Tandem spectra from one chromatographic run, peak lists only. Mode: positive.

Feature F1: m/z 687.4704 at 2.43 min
strong (>30%): 546.3474
medium (5-30%): 184.0730 487.2763 627.4573
weak (<5%): 104.1064 185.0739 203.0084 262.0822 404.2067 490.3158 524.3707 547.3587 589.2230 625.4645 626.4500 627.3340 628.3329

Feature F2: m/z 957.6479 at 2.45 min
strong (>30%): 957.6464
medium (5-30%): 546.3513 547.3566 616.1732 617.1799 675.2361 816.5195
weak (<5%): 104.1069 487.2756 524.3690 562.3225 674.2338 675.3063 675.4675 786.9849 816.0252 897.5168 897.6476

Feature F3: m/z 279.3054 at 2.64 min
strong (>30%): 98.9758 149.0219 159.0324
medium (5-30%): 88.1128 158.9946 201.0459 219.0550 219.0903
weak (<5%): 54.9876 173.0520 205.0861 219.0180

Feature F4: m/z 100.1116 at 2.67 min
strong (>30%): 55.0571 83.0872 100.1146
medium (5-30%): 53.0431
weak (<5%): 58.0686

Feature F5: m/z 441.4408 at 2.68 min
strong (>30%): 88.1132 321.2105 441.4373
medium (5-30%): 100.1136 354.3386 381.2217 381.2650 383.3224
weak (<5%): 59.0641 129.1020 216.9787 354.1936 381.2405 383.2953

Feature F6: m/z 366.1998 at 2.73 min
strong (>30%): 88.1128 279.0931 366.1949
medium (5-30%): 201.0474 349.2129 349.3012
weak (<5%): 100.1121 279.1239 282.1782 306.1554 324.1910

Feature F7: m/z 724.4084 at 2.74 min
strong (>30%): 724.4108
medium (5-30%): 88.1117 664.3027 688.3145
weak (<5%): 435.2778 443.2336 617.1913 627.5169 647.3382 661.2722 661.3102 664.2408 707.4167

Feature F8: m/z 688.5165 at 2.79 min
strong (>30%): 688.5191
medium (5-30%): 184.0729 503.3076
weak (<5%): 133.0876 177.1105 221.1392 653.4677 671.4754 671.5012 671.5267

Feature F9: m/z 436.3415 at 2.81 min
strong (>30%): 149.0224 391.2818 436.3441
medium (5-30%): 88.1134 167.0340 279.1571 353.2003 391.3050 401.3276 419.3239
weak (<5%): 57.0738 113.1344 271.9726 315.9571 353.1650 353.1822 401.2185 419.2460

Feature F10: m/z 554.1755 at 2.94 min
strong (>30%): 355.0708 371.1018
medium (5-30%): 207.0324 223.0641 266.9987 281.0515 519.1420 537.1456 554.1763
weak (<5%): 297.0839 341.0175 445.1152

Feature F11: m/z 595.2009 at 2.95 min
strong (>30%): 595.2057
medium (5-30%): 59.0623 560.4677
weak (<5%): 412.8289 414.9486 414.9622 458.0136 474.9700 490.9281 514.4884 524.4510 535.0926 535.1588 535.2927 559.4910 560.4868 578.3352 578.5186

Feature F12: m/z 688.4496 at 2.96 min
strong (>30%): 688.4557
medium (5-30%): 184.0724 503.3029
weak (<5%): 89.0593 133.0863 177.1136 265.1696 371.2293 397.2260 404.2037 415.2400 459.2745 626.2061 628.2718 628.3559 671.3900 671.4813 671.5095

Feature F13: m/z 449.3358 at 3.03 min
strong (>30%): 59.0625 449.3393
medium (5-30%): 367.2824 389.2568
weak (<5%): 102.1286 104.9932 238.9541 326.9278 366.2022 389.2173 389.3370 414.3260

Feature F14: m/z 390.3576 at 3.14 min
strong (>30%): 330.2491 355.2861 390.3574
medium (5-30%): 71.0856 88.1170 313.2776 355.2165 373.3233
weak (<5%): 83.0871 129.0596 215.1426 316.2393 331.1072 337.2397

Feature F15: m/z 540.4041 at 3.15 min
strong (>30%): 88.1121 540.4024
medium (5-30%): 420.2202 480.2344 481.2150
weak (<5%): 133.0855 149.0190 196.0986 309.2058 327.1966 341.0351 372.9695 480.1812 480.3157 481.2316 489.0566 496.2997 496.3222

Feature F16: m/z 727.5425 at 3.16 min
strong (>30%): 667.5193
medium (5-30%): 309.2099 323.2267 383.2515 443.2691 607.5001 727.5401

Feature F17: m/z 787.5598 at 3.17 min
strong (>30%): 443.2655 787.5597
medium (5-30%): 309.2109 383.2467 401.2552 635.4947 727.5411
weak (<5%): 184.0740 653.5030 667.5266

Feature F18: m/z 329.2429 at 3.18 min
strong (>30%): 329.2430
medium (5-30%): 98.9853 174.9906 176.9901 251.0018 252.9921
weak (<5%): 88.1131 174.1278 242.1412 247.0060 253.0097 255.1188 269.2292 270.1419 312.1412 312.1648 312.1873 312.2909

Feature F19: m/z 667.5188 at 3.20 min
strong (>30%): 667.5192
medium (5-30%): 309.2086
weak (<5%): 323.1019 323.2300 323.2579 323.2681 367.2923 383.2538 563.2345 581.2649 607.2266 607.2858 607.4823 607.5067

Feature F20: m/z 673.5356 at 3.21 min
strong (>30%): 329.2449 673.5353
medium (5-30%): 329.1132 367.2822 575.3962 638.4741 656.3801
weak (<5%): 228.1246 309.2776 329.1555 389.2663 613.3914

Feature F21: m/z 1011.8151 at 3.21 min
strong (>30%): 667.5271 1011.8188
medium (5-30%): 727.5628 981.7394

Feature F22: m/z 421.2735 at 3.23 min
strong (>30%): 169.0244 421.2691
medium (5-30%): 88.1115 112.9990 256.9991 338.9738
weak (<5%): 84.0793 154.9273 212.9726 240.9893 256.9666 262.9778 297.9986 300.9993 310.0421 326.0370 361.0429 361.0550

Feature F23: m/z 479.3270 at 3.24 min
strong (>30%): 88.1126 479.3282
medium (5-30%): 59.0627 89.1164 461.3832
weak (<5%): 415.3764 443.3707

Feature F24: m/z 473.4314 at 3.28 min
strong (>30%): 88.1120 413.2659 473.4299
weak (<5%): 353.2375

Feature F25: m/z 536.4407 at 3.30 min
strong (>30%): 478.3878 536.4421
medium (5-30%): 59.0633 281.0519 442.3693 460.3792
weak (<5%): 140.0700 176.0695 326.9651 414.3722 420.2349 519.1459

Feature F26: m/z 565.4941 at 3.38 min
strong (>30%): 460.3844 478.3920 565.4872
medium (5-30%): 88.1142 140.0699 442.3624 547.4589
weak (<5%): 112.0786 175.0834 175.1460 319.3008 413.2595 505.2387 505.2926 505.3649 529.4996 530.3818 547.5104

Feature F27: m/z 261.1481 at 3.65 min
strong (>30%): 98.9742 160.0375
medium (5-30%): 88.1109 96.9602 99.9807 139.9975 140.9620 140.9941 141.0050 141.0335 159.0331 159.9982 200.9709 220.0875 244.1442
weak (<5%): 59.0634

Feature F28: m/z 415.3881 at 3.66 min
strong (>30%): 59.0626 415.3908
medium (5-30%): 88.1120 89.1177 102.1322 295.1922 302.1452 303.1472 355.1243
weak (<5%): 119.0835 172.0100 397.3573

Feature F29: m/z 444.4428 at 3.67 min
strong (>30%): 88.1136 444.4470
medium (5-30%): 315.1794 324.2155 399.2376 427.3029
weak (<5%): 88.0769 121.0647 175.9160 185.1192 209.1165 384.0045 427.3795

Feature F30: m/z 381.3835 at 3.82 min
strong (>30%): 381.3864
medium (5-30%): 88.1103 102.1319 172.9444 195.1161 196.1265 260.9541 294.2064 319.3007 364.2980
weak (<5%): 240.9850 265.2818 276.9887 280.0934 280.1371 296.2176 323.2154 336.3191

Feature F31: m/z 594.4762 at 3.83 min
strong (>30%): 594.4713
medium (5-30%): 100.1124 473.2641 534.2851
weak (<5%): 83.0806 83.0899 185.0761 355.0779 426.7548 457.0129 487.0558 534.3200 576.4286

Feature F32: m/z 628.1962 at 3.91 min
strong (>30%): 355.0704 371.1019 628.1951
medium (5-30%): 207.0317 223.0631 266.9989 281.0507 297.0818 341.0182 429.0886 445.1205 593.1556 611.1700
weak (<5%): 73.0477 241.0736 389.1134

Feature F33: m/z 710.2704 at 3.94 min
strong (>30%): 710.2701
medium (5-30%): 100.1124 135.0630 309.2844 537.0208 599.0342 615.0630 650.1456
weak (<5%): 197.0794 319.1198 365.2228 397.2884 614.1607 650.1032 650.2418 650.3983 692.5299 693.5759

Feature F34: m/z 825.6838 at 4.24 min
strong (>30%): 541.3938 808.6509 825.6754
medium (5-30%): 175.1327 233.1739 807.5661
weak (<5%): 117.0909 184.0719 291.2163 349.2569 413.2682 435.3478

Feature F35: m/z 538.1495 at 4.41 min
strong (>30%): 207.0318 223.0630 281.0504 521.1180 538.1431
medium (5-30%): 297.0805 299.0610 503.1081
weak (<5%): 147.0711 209.0109 225.0403 415.0486 475.9524 478.2965

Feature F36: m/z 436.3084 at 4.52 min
strong (>30%): 149.0239 376.2895 391.2855
medium (5-30%): 167.0334 261.1485 279.1579 374.2726 419.3152
weak (<5%): 57.0734 71.0872 98.9761 113.1342 338.2455 352.2545 366.2780 394.2974

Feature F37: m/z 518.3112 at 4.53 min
strong (>30%): 360.3250 518.3144
medium (5-30%): 180.9761 458.2909 458.3088
weak (<5%): 88.1126 100.1138 128.1202 338.3454 345.0676 416.2588 419.3183 459.2531 474.2272 474.2491 501.3367

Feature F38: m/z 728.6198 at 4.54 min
strong (>30%): 149.0229 391.2857
medium (5-30%): 167.0344 279.1620
weak (<5%): 113.1321 261.1513 728.6120

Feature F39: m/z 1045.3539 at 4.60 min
strong (>30%): 1045.3467
medium (5-30%): 307.2677 309.2768 1039.6625 1040.0001
weak (<5%): 133.0859 177.1075 283.2579 371.2381 459.2820 983.2830 983.4476 983.4874 985.2188 985.2614 985.3046 1014.4865 1027.1560

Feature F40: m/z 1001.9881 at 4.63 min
strong (>30%): 1001.9937
medium (5-30%): 309.2799 310.2821 717.5161 996.3154
weak (<5%): 133.0837 177.1107 307.2679 371.2274 415.2613 507.2816 716.5213 896.0517 930.9841 983.5925 996.3393 996.6547 997.6391

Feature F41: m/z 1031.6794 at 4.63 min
strong (>30%): 1031.6781
medium (5-30%): 309.2798 1026.0020 1026.3384
weak (<5%): 133.0865 177.1128 310.2792 353.3029 375.2027 463.2465 969.5158 969.6586 969.7290 994.6010 1014.6584 1020.3131 1020.6579 1025.6740

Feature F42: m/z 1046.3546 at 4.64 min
strong (>30%): 1046.3534
medium (5-30%): 309.2758 1040.6843 1041.0151
weak (<5%): 133.0846 177.1105 221.1358 307.2608 310.2812 327.2090 344.2303 371.2386 415.2340 591.3602 608.4826 652.4747 984.2433 1035.0193

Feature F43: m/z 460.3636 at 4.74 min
strong (>30%): 159.0637 383.3201 460.3631
weak (<5%): 83.0865 88.1132 88.1234 95.0867 147.1188 267.2646 377.1691 404.3486 415.2472 425.3835 442.0641

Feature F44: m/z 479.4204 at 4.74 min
strong (>30%): 88.1135
medium (5-30%): 89.1166

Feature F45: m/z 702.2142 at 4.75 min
strong (>30%): 355.0703 371.1021 429.0908 445.1207 702.2157
medium (5-30%): 223.0629 266.9986 281.0509 297.0836 341.0186 667.1810
weak (<5%): 147.0648 207.0319 315.0961 503.1112 519.1379 651.1437 685.1859

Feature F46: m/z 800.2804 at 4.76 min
strong (>30%): 309.2791 782.5473 800.2756
medium (5-30%): 133.0867 149.0204 177.1092 184.0740 310.2827 331.1883 371.2212 391.2898 392.2875 393.2939 782.5848 791.5095 791.7497 796.0182 796.2595

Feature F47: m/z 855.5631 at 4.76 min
strong (>30%): 309.2776 855.5743
medium (5-30%): 133.0856 177.1094 310.2827 837.5713 847.0549 851.0611 851.3324
weak (<5%): 89.0600 184.0687 265.1632 307.2521 460.2654 733.8217 816.9073 851.0380 851.5610

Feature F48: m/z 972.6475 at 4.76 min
strong (>30%): 309.2800 972.6467
medium (5-30%): 265.1724 848.7210 961.3008 966.9597 967.0076 967.3151
weak (<5%): 111.0429 133.0894 283.1724 284.3338 309.1936 310.2862 353.2990 371.2342 912.4326 961.6336

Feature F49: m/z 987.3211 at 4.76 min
strong (>30%): 987.3203
medium (5-30%): 309.2780 310.2830 375.2131 975.9718 981.6374 981.9799
weak (<5%): 133.0883 177.1115 331.1798 353.2982 371.2326 372.2308 441.3581 927.3298 957.2761 981.9321 982.0240

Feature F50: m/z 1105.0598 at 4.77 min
strong (>30%): 1105.0566
medium (5-30%): 309.2822 1099.3905
weak (<5%): 133.0889 177.1096 283.1736 310.2841 463.2483 1089.6337 1093.7095

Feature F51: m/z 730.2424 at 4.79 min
strong (>30%): 730.2425
weak (<5%): 309.2664 355.0611 371.0904 670.3539

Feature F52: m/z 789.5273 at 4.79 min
strong (>30%): 309.2787 789.5294
medium (5-30%): 133.0865 177.1143 184.0718 310.2799 419.2451 459.2729 781.0071 785.0178 785.2743 785.5157 785.5409
weak (<5%): 89.0595 313.2455 314.2419 780.7458 784.5839

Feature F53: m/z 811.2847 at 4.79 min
strong (>30%): 309.2779 811.2866
medium (5-30%): 133.0852 177.1109 184.0705 310.2820 371.2227 415.2577 793.5681 806.7922 807.0236 807.2801
weak (<5%): 89.0615 178.1193 265.1709 265.2531 327.2055 335.3027

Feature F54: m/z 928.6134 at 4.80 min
strong (>30%): 309.2800 928.6107
medium (5-30%): 307.2637 310.2753 917.2571 922.9394
weak (<5%): 283.1765 308.2701 371.2345 858.2676 866.6405 889.5873 913.5398 917.6013 922.9089 922.9684 923.2751 923.3041

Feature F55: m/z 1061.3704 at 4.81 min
strong (>30%): 1061.3676
medium (5-30%): 309.2798 1055.6941
weak (<5%): 133.0844 177.1172 265.1669 310.2821 371.2323 459.3587 635.4872 697.5348 992.1287 1050.0171 1055.3682 1055.6614 1055.7432 1056.0406 1058.3414

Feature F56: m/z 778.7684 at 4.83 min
strong (>30%): 309.2790 310.2826 778.7703
medium (5-30%): 89.0607 133.0859 177.1115 184.0732 239.1492 284.3318 483.3529 652.4961 770.0027 770.5087 774.2651 774.5117 774.7717
weak (<5%): 311.2800 743.6150

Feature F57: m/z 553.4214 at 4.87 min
strong (>30%): 59.0627 553.4234
medium (5-30%): 493.2330 500.4607 518.4663
weak (<5%): 88.1143 89.1189 102.1287 163.1184 309.1665 413.2723 493.2454 493.3941 495.3084 535.3892 536.4740

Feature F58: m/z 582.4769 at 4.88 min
strong (>30%): 88.1124
medium (5-30%): 413.2537 547.4056 547.5130 565.4066
weak (<5%): 88.0768

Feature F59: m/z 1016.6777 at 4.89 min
strong (>30%): 309.2777 1016.6641
medium (5-30%): 1010.9814 1011.3239
weak (<5%): 177.1108 221.1413 283.1700 287.1596 310.2793 371.2258 507.2812 696.5314 740.5533 862.7217 912.5276 924.6615 1005.6456 1013.4216

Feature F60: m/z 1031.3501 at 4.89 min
strong (>30%): 1031.3401
medium (5-30%): 309.2769 1025.6663 1025.9938
weak (<5%): 133.0871 177.1112 353.3032 375.1967 388.2474 397.2366 507.2819 608.4658 652.5106 723.5285 740.5565 971.4481 1025.6935 1028.0435

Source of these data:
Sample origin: Rattus norvegicus
Run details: material: plasma; method: RP LC-QTOF
Study: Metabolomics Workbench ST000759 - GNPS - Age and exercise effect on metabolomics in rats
